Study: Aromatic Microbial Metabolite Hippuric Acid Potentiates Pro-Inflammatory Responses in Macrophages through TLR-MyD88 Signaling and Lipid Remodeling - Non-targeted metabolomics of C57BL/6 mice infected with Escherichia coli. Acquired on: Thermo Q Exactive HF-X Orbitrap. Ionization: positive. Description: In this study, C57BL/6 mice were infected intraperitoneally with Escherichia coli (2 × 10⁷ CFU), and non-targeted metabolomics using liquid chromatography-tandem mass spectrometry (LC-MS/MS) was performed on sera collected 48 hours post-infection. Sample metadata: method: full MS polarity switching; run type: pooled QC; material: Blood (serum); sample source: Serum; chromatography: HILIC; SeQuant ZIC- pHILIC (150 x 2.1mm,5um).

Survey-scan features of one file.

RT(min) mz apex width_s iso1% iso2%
2.04 141.114 1.1e7 8 6 -
2.04 118.087 7.8e6 11 6 -
2.08 104.071 3.0e7 9 - -
2.21 149.024 8.4e6 10 - -
2.34 192.160 1.6e7 19 - -
2.36 149.024 9.1e6 9 - -
2.45 149.024 8.5e6 41 - -
2.51 168.123 7.4e6 4 - -
2.54 202.181 2.5e7 8 - -
2.54 192.160 1.6e7 10 - -
2.66 195.123 1.0e7 27 - -
2.66 194.082 8.5e6 7 11 -
2.67 192.160 1.4e7 16 - -
2.69 168.123 1.0e7 11 7 -
2.71 151.097 1.4e7 36 6 -
2.73 123.056 3.6e7 11 - -
2.77 102.092 8.4e6 4 - -
2.81 202.181 1.1e9 6 12 1
2.81 123.056 1.6e8 4 6 -
2.81 153.066 8.4e7 3 10 -
2.81 266.152 7.8e7 6 12 -
2.81 186.086 2.5e7 4 - -
2.81 148.043 2.0e7 4 - -
2.81 111.054 1.6e7 4 - -
2.81 426.322 1.3e7 4 23 -
2.81 50.544 9.8e6 6 - -
2.81 355.264 9.6e6 4 27 -
2.81 50.545 7.8e6 6 - -
2.82 134.060 7.5e7 6 8 -
2.82 247.108 2.2e7 4 12 -
2.82 144.066 9.5e6 6 - -
2.84 127.050 1.1e7 6 - -
2.94 104.071 8.1e6 11 - -
2.95 260.186 8.4e6 8 13 -
3.01 135.102 1.1e7 113 - -
3.01 104.071 8.9e6 4 - -
3.07 212.096 4.5e7 16 - -
3.07 114.092 9.3e6 81 - -
3.09 151.097 9.4e6 12 - -
3.16 135.102 1.1e7 10 - -
